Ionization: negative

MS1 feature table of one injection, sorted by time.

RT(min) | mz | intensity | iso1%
22.03 | 479.250 | 1.5e3 | -
22.08 | 335.135 | 4.9e3 | -
22.08 | 363.166 | 3.8e3 | -
22.08 | 567.194 | 1.7e3 | -
22.08 | 345.102 | 1.5e3 | -
22.08 | 391.198 | 1.4e3 | -
22.11 | 536.178 | 1.2e4 | 24
22.11 | 490.173 | 5.9e3 | 42
22.11 | 604.166 | 2.8e3 | -
22.11 | 571.101 | 2.0e3 | -
22.11 | 710.142 | 1.6e3 | -
22.11 | 712.140 | 1.2e3 | -
22.15 | 529.194 | 3.4e3 | 37
22.15 | 497.188 | 3.1e3 | -
22.19 | 707.242 | 5.2e3 | 36
22.19 | 419.118 | 5.2e3 | -
22.19 | 711.049 | 1.7e3 | -
22.19 | 175.565 | 1.5e3 | -
22.19 | 547.185 | 1.3e3 | -
22.22 | 537.084 | 8.2e3 | 20
22.22 | 500.026 | 2.7e3 | -
22.22 | 509.029 | 2.7e3 | -
22.22 | 579.067 | 2.4e3 | -
22.22 | 491.079 | 2.1e3 | -
22.22 | 931.186 | 2.0e3 | -
22.22 | 597.056 | 2.0e3 | -
22.22 | 568.014 | 1.4e3 | -
22.22 | 553.048 | 1.3e3 | -
22.26 | 177.552 | 1.1e4 | 16
22.26 | 391.080 | 1.1e4 | 15
22.26 | 704.214 | 1.0e4 | 38
22.26 | 711.216 | 7.6e3 | 38
22.26 | 485.062 | 6.8e3 | 23
22.26 | 825.209 | 6.0e3 | -
22.26 | 643.061 | 5.7e3 | 25
22.26 | 118.368 | 5.3e3 | -
22.26 | 200.555 | 4.2e3 | -
22.26 | 445.136 | 3.2e3 | 31
22.26 | 501.035 | 3.1e3 | -
22.26 | 437.028 | 3.1e3 | -
22.26 | 459.068 | 2.9e3 | -
22.26 | 531.067 | 2.8e3 | -
22.26 | 747.194 | 2.7e3 | -
22.26 | 435.030 | 2.6e3 | -
22.26 | 175.040 | 2.6e3 | -
22.26 | 772.202 | 2.1e3 | -
22.26 | 599.054 | 2.1e3 | -
22.26 | 234.549 | 1.9e3 | -
22.26 | 453.072 | 1.5e3 | -
22.30 | 709.200 | 6.7e3 | 32
22.30 | 191.056 | 3.6e3 | -
22.30 | 787.232 | 3.5e3 | 40
22.30 | 741.226 | 2.6e3 | -
22.30 | 437.041 | 1.7e3 | -
22.30 | 573.058 | 1.6e3 | -
22.30 | 544.241 | 1.6e3 | -
22.33 | 421.076 | 5.7e3 | 16
22.33 | 375.070 | 5.0e3 | 20
22.33 | 814.450 | 2.7e3 | -
22.33 | 613.238 | 2.5e3 | -
22.33 | 295.140 | 2.1e3 | -
22.33 | 174.956 | 1.8e3 | -
22.33 | 595.040 | 1.7e3 | -
22.33 | 176.544 | 1.7e3 | -
22.33 | 702.198 | 1.7e3 | -
22.37 | 431.120 | 1.2e4 | 23
22.37 | 583.204 | 2.7e3 | -
22.37 | 679.247 | 1.9e3 | -
22.40 | 499.108 | 8.0e3 | 19
22.40 | 605.085 | 7.1e3 | 22
22.40 | 453.102 | 6.9e3 | -
22.40 | 248.973 | 6.0e3 | -
22.40 | 337.151 | 5.4e3 | -
22.40 | 192.558 | 3.5e3 | -
22.40 | 351.168 | 3.4e3 | -
22.40 | 421.091 | 2.8e3 | -
22.40 | 734.226 | 2.5e3 | -
22.40 | 515.073 | 2.1e3 | 31
22.40 | 673.074 | 2.0e3 | -
22.40 | 567.095 | 1.7e3 | -
22.40 | 205.051 | 1.5e3 | -
22.40 | 305.162 | 1.4e3 | -
22.44 | 727.248 | 1.2e4 | 35
22.44 | 479.251 | 1.9e3 | -
22.53 | 321.156 | 2.7e3 | -
22.58 | 435.188 | 2.2e3 | -
22.62 | 667.348 | 2.9e3 | -
22.62 | 162.954 | 2.5e3 | -
22.71 | 638.179 | 1.5e3 | -
22.79 | 482.186 | 2.5e3 | -
22.79 | 162.954 | 2.5e3 | -
22.79 | 569.076 | 1.2e3 | -
22.83 | 944.321 | 2.2e3 | 31
22.88 | 423.151 | 8.5e3 | 20
22.88 | 486.196 | 3.7e3 | 23
22.88 | 445.135 | 1.4e3 | -
22.88 | 375.167 | 1.4e3 | -
22.92 | 580.262 | 2.7e3 | -
22.92 | 384.080 | 1.4e3 | -
22.96 | 581.188 | 1.4e3 | -
23.05 | 665.106 | 9.4e3 | 29
23.05 | 481.113 | 5.0e3 | -
23.05 | 293.088 | 3.9e3 | -
23.05 | 463.255 | 3.8e3 | -
23.05 | 245.571 | 3.8e3 | -
23.05 | 627.117 | 3.3e3 | 25
23.05 | 733.093 | 2.6e3 | -
23.05 | 794.246 | 2.5e3 | 27
23.05 | 621.099 | 2.4e3 | -
23.05 | 535.167 | 1.4e3 | -
23.05 | 163.715 | 1.3e3 | -
23.05 | 549.100 | 1.3e3 | -
23.09 | 353.146 | 1.2e3 | -
23.13 | 727.248 | 9.2e3 | 39
23.17 | 613.228 | 5.4e3 | 31
23.17 | 277.130 | 1.3e3 | -
23.22 | 757.259 | 3.7e3 | 40
23.36 | 385.151 | 6.9e3 | 17
23.36 | 439.183 | 2.3e3 | -
23.36 | 389.182 | 2.2e3 | -
23.36 | 423.092 | 2.2e3 | -
23.36 | 299.078 | 1.5e3 | -
23.36 | 453.139 | 1.2e3 | -
23.36 | 536.142 | 1.2e3 | -
23.41 | 401.110 | 1.3e4 | 16
23.41 | 469.097 | 4.3e3 | 18
23.41 | 575.074 | 3.1e3 | 22
23.41 | 295.083 | 1.6e3 | -
23.41 | 391.081 | 1.5e3 | -
23.41 | 447.152 | 1.4e3 | -
23.41 | 787.269 | 1.2e3 | -
23.46 | 563.163 | 1.6e3 | -
23.50 | 495.199 | 2.7e3 | -
23.50 | 541.205 | 1.4e3 | -
23.50 | 503.176 | 1.4e3 | -
23.50 | 375.094 | 1.3e3 | -
23.54 | 435.188 | 5.3e3 | 21
23.54 | 627.244 | 4.9e3 | -
23.54 | 391.198 | 2.5e3 | -
23.54 | 389.110 | 1.3e3 | -
23.59 | 641.259 | 3.5e3 | -
23.63 | 605.085 | 6.9e3 | 28
23.63 | 421.091 | 3.2e3 | -
23.63 | 734.226 | 2.5e3 | 34
23.63 | 457.203 | 1.2e3 | -
23.67 | 499.108 | 7.0e3 | 24
23.67 | 453.102 | 6.4e3 | 28
23.67 | 370.115 | 3.0e3 | -
23.67 | 325.093 | 3.0e3 | -
23.67 | 635.132 | 2.8e3 | -
23.67 | 554.191 | 2.4e3 | -
23.67 | 192.558 | 2.3e3 | -
23.67 | 567.095 | 2.1e3 | -
23.67 | 637.129 | 1.9e3 | -
23.67 | 593.174 | 1.7e3 | -
23.67 | 673.073 | 1.6e3 | -
23.67 | 515.073 | 1.6e3 | -
23.67 | 361.224 | 1.3e3 | -
23.67 | 663.217 | 1.3e3 | -
23.72 | 529.155 | 5.8e3 | 22
23.72 | 415.162 | 2.0e3 | -
23.72 | 451.139 | 1.7e3 | -
23.72 | 429.178 | 1.2e3 | -
23.72 | 597.143 | 1.2e3 | -
23.76 | 473.168 | 2.3e3 | -
23.76 | 741.227 | 2.2e3 | 42
23.81 | 365.183 | 1.4e3 | -
23.95 | 787.269 | 6.9e3 | 32
23.99 | 507.171 | 4.8e3 | -
23.99 | 613.148 | 2.8e3 | -
23.99 | 393.177 | 2.6e3 | 19
23.99 | 615.144 | 1.9e3 | -
23.99 | 429.154 | 1.3e3 | -
23.99 | 521.189 | 1.3e3 | -
24.09 | 700.410 | 3.6e3 | 34
24.13 | 536.178 | 2.6e3 | -
24.19 | 490.173 | 2.7e3 | 48
24.19 | 623.200 | 1.4e3 | -
24.23 | 463.256 | 2.1e3 | -
24.23 | 473.204 | 1.4e3 | -
24.28 | 727.247 | 7.6e3 | 33
24.28 | 179.056 | 3.3e3 | -
24.28 | 350.099 | 1.4e3 | -
24.32 | 655.239 | 3.2e3 | -
24.32 | 577.213 | 2.8e3 | -
24.32 | 752.329 | 2.4e3 | -
24.36 | 509.225 | 1.4e4 | 25
24.36 | 307.140 | 7.9e3 | 11
24.36 | 683.190 | 1.4e3 | -
24.40 | 375.128 | 1.8e3 | -
24.40 | 226.065 | 1.2e3 | -
24.45 | 413.149 | 3.4e3 | -
24.45 | 387.094 | 1.5e3 | -
24.49 | 925.338 | 2.3e3 | 47
24.49 | 365.182 | 1.3e3 | -
24.53 | 651.192 | 2.9e3 | 34
24.53 | 280.083 | 1.3e3 | -
24.53 | 340.104 | 1.2e3 | -
24.58 | 471.149 | 1.5e4 | 21
24.58 | 623.132 | 5.0e3 | 30
24.58 | 201.581 | 3.9e3 | -
24.58 | 539.137 | 3.5e3 | -
24.58 | 241.108 | 2.6e3 | -
24.58 | 533.120 | 2.6e3 | -
24.58 | 645.114 | 2.6e3 | -
24.58 | 134.388 | 1.9e3 | -
24.58 | 461.121 | 1.6e3 | -
24.58 | 433.209 | 1.6e3 | -
24.62 | 757.258 | 8.1e3 | 39
24.62 | 439.138 | 2.5e3 | -
24.62 | 752.273 | 2.4e3 | -
24.62 | 343.104 | 1.8e3 | -
24.62 | 647.111 | 1.7e3 | -
24.66 | 401.110 | 1.1e4 | 18
24.66 | 469.097 | 4.0e3 | -
24.66 | 575.074 | 3.5e3 | -
24.66 | 628.264 | 3.0e3 | -
24.66 | 577.071 | 2.2e3 | -
24.66 | 423.092 | 2.1e3 | -
24.66 | 295.083 | 1.9e3 | -
24.66 | 1110.539 | 1.6e3 | 58
24.66 | 536.254 | 1.5e3 | -
24.79 | 419.121 | 3.3e3 | -
24.79 | 1218.416 | 2.4e3 | 72
24.83 | 499.108 | 9.2e3 | 20
24.83 | 1158.394 | 4.6e3 | 72
24.83 | 325.093 | 3.4e3 | -
24.83 | 421.091 | 3.3e3 | -
24.83 | 192.558 | 2.8e3 | -
24.83 | 734.226 | 2.3e3 | -
24.83 | 265.072 | 1.7e3 | -
24.83 | 515.073 | 1.4e3 | -
24.83 | 673.073 | 1.3e3 | -
24.88 | 605.085 | 7.5e3 | 24
24.88 | 453.102 | 6.1e3 | 21
24.88 | 567.095 | 2.1e3 | -
24.93 | 1188.406 | 5.0e3 | 55
24.97 | 491.178 | 5.9e3 | -
24.97 | 162.954 | 2.3e3 | -
24.97 | 539.236 | 1.3e3 | -
25.02 | 391.162 | 5.3e3 | 21
25.02 | 499.181 | 2.6e3 | -
25.02 | 605.158 | 1.7e3 | -
25.11 | 1110.539 | 9.9e3 | 54
25.11 | 371.099 | 3.6e3 | 20
25.11 | 486.197 | 3.6e3 | -
25.11 | 180.973 | 1.6e3 | -
25.16 | 597.184 | 4.1e3 | 35
25.16 | 743.291 | 3.2e3 | -
25.16 | 680.287 | 3.1e3 | -
25.16 | 513.158 | 2.2e3 | -
25.16 | 619.134 | 1.6e3 | -
25.16 | 551.178 | 1.3e3 | -
25.20 | 445.170 | 9.0e3 | 18
25.20 | 551.147 | 6.3e3 | 30
25.20 | 367.153 | 2.8e3 | -
25.20 | 188.591 | 2.3e3 | -
25.20 | 507.141 | 1.5e3 | -
25.20 | 741.226 | 1.4e3 | 28
25.20 | 307.140 | 1.3e3 | -
25.29 | 1155.313 | 1.9e3 | -
25.33 | 337.094 | 2.4e3 | -
25.33 | 469.194 | 1.4e3 | -
25.38 | 1188.409 | 5.6e3 | 60
25.38 | 403.162 | 5.2e3 | 17
25.38 | 516.247 | 1.7e3 | -
25.44 | 858.321 | 2.0e3 | -
25.48 | 325.097 | 2.3e3 | -
25.48 | 1180.379 | 1.8e3 | -
25.48 | 1125.301 | 1.7e3 | -
25.48 | 180.973 | 1.7e3 | -
25.53 | 509.225 | 3.2e3 | -
25.53 | 594.279 | 1.7e3 | 40
25.53 | 640.265 | 1.5e3 | -
25.58 | 506.168 | 2.5e3 | -
25.58 | 310.931 | 1.4e3 | -
25.62 | 760.826 | 4.2e3 | 68
25.62 | 335.078 | 2.5e3 | -
25.62 | 613.215 | 1.8e3 | -
25.62 | 855.185 | 1.4e3 | -
25.67 | 763.344 | 1.7e3 | -
25.67 | 697.285 | 1.5e3 | -
25.71 | 221.067 | 1.3e3 | -
25.71 | 235.594 | 1.3e3 | -
25.90 | 577.252 | 3.4e3 | 32
25.90 | 335.118 | 2.3e3 | -
25.90 | 393.177 | 1.9e3 | -
25.90 | 329.125 | 1.7e3 | -
25.94 | 760.827 | 2.8e3 | -
25.94 | 346.677 | 1.3e3 | -
26.03 | 643.226 | 2.1e3 | -
26.08 | 925.340 | 2.4e3 | 47
26.13 | 500.179 | 1.5e3 | -
26.17 | 493.194 | 2.8e3 | -
26.17 | 963.162 | 2.2e3 | -
26.17 | 583.203 | 1.2e3 | -
26.21 | 855.186 | 9.9e3 | 37
26.21 | 370.597 | 7.1e3 | 33
26.21 | 809.180 | 5.8e3 | 37
26.21 | 777.169 | 4.7e3 | 38
26.21 | 247.066 | 3.7e3 | -
26.21 | 961.163 | 3.1e3 | -
26.21 | 219.966 | 2.1e3 | -
26.21 | 767.244 | 2.1e3 | -
26.21 | 781.130 | 1.3e3 | -
26.25 | 943.387 | 1.2e4 | 46
26.25 | 507.165 | 1.0e4 | 23
26.25 | 607.164 | 1.0e4 | 24
26.25 | 235.594 | 8.8e3 | 21
26.25 | 221.067 | 8.2e3 | -
26.25 | 601.147 | 7.7e3 | 24
26.25 | 713.142 | 6.8e3 | 32
26.25 | 820.300 | 6.5e3 | 33
26.25 | 567.177 | 5.1e3 | 19
26.25 | 391.162 | 4.6e3 | 16
26.25 | 965.369 | 4.3e3 | -
26.25 | 529.147 | 3.8e3 | 27
26.25 | 669.135 | 3.6e3 | -
26.25 | 157.064 | 3.5e3 | -
26.25 | 179.056 | 3.2e3 | -
26.25 | 551.115 | 3.2e3 | -
26.25 | 553.113 | 3.1e3 | -
26.25 | 651.253 | 2.9e3 | 29
26.25 | 617.119 | 2.4e3 | -
26.25 | 616.111 | 2.4e3 | -
26.25 | 675.152 | 2.1e3 | -
26.25 | 555.151 | 1.8e3 | -
26.25 | 269.589 | 1.8e3 | -
26.25 | 579.117 | 1.6e3 | -
26.25 | 625.114 | 1.5e3 | -
26.25 | 685.107 | 1.4e3 | -
26.25 | 585.182 | 1.3e3 | -
26.25 | 695.152 | 1.3e3 | -
26.25 | 459.149 | 1.2e3 | -
26.25 | 517.192 | 1.2e3 | -
26.25 | 842.282 | 1.2e3 | -
26.29 | 431.193 | 3.4e3 | 18
26.29 | 1158.397 | 1.7e3 | -
26.38 | 1382.593 | 7.7e3 | 75
26.38 | 713.792 | 4.7e3 | 62
26.38 | 657.299 | 3.7e3 | -
26.38 | 1268.592 | 2.6e3 | -
26.38 | 766.782 | 2.2e3 | -
26.38 | 674.785 | 1.9e3 | -
26.38 | 769.259 | 1.9e3 | -
26.42 | 403.162 | 5.9e3 | 21
26.42 | 242.944 | 2.4e3 | -
26.42 | 569.225 | 1.6e3 | -
26.45 | 504.210 | 2.4e3 | -
26.50 | 516.246 | 7.7e3 | 19
26.50 | 179.056 | 2.8e3 | -
26.50 | 829.324 | 1.3e3 | -
26.50 | 174.052 | 1.2e3 | -
26.54 | 416.908 | 1.9e3 | -
26.54 | 807.346 | 1.3e3 | -
26.58 | 761.341 | 1.1e4 | 37
26.58 | 346.677 | 8.9e3 | 38
26.58 | 729.330 | 8.4e3 | 34
26.58 | 715.335 | 5.6e3 | 44
26.58 | 707.333 | 4.0e3 | 35
26.58 | 231.120 | 3.9e3 | 39
26.58 | 913.325 | 3.6e3 | 50
26.58 | 691.337 | 3.2e3 | 42
26.58 | 746.264 | 2.1e3 | -
26.58 | 775.279 | 1.7e3 | -
26.58 | 773.279 | 1.6e3 | -
26.58 | 415.162 | 1.6e3 | -
26.58 | 783.324 | 1.5e3 | -
26.58 | 751.311 | 1.4e3 | -
26.58 | 777.305 | 1.4e3 | -
26.62 | 536.179 | 7.3e3 | 23
26.62 | 435.092 | 2.1e3 | -
26.62 | 604.166 | 1.5e3 | -
26.67 | 349.114 | 2.1e3 | -
26.71 | 567.209 | 9.1e3 | 31
26.71 | 521.204 | 2.7e3 | -
26.71 | 635.197 | 1.7e3 | -
26.71 | 441.198 | 1.3e3 | -
26.75 | 593.210 | 4.0e3 | 29
26.75 | 207.060 | 3.2e3 | -
26.75 | 1099.687 | 2.1e3 | -
26.80 | 427.198 | 2.9e3 | 20
26.80 | 723.215 | 1.3e3 | -
26.84 | 474.246 | 8.6e3 | 20
26.84 | 553.288 | 6.6e3 | 26
26.84 | 428.241 | 4.6e3 | 24
26.84 | 542.234 | 1.5e3 | -
26.84 | 621.276 | 1.3e3 | -
26.84 | 648.211 | 1.2e3 | -
26.88 | 577.252 | 5.0e3 | 24
26.93 | 377.182 | 8.2e3 | -
26.93 | 445.170 | 1.7e3 | -
26.93 | 445.209 | 1.2e3 | -
26.98 | 441.171 | 2.3e3 | -
26.98 | 623.199 | 2.2e3 | -
26.98 | 573.256 | 1.7e3 | -
26.98 | 222.765 | 1.4e3 | -
27.02 | 449.204 | 6.5e3 | 21
27.06 | 405.177 | 1.0e4 | 15
27.06 | 471.188 | 9.8e3 | 25
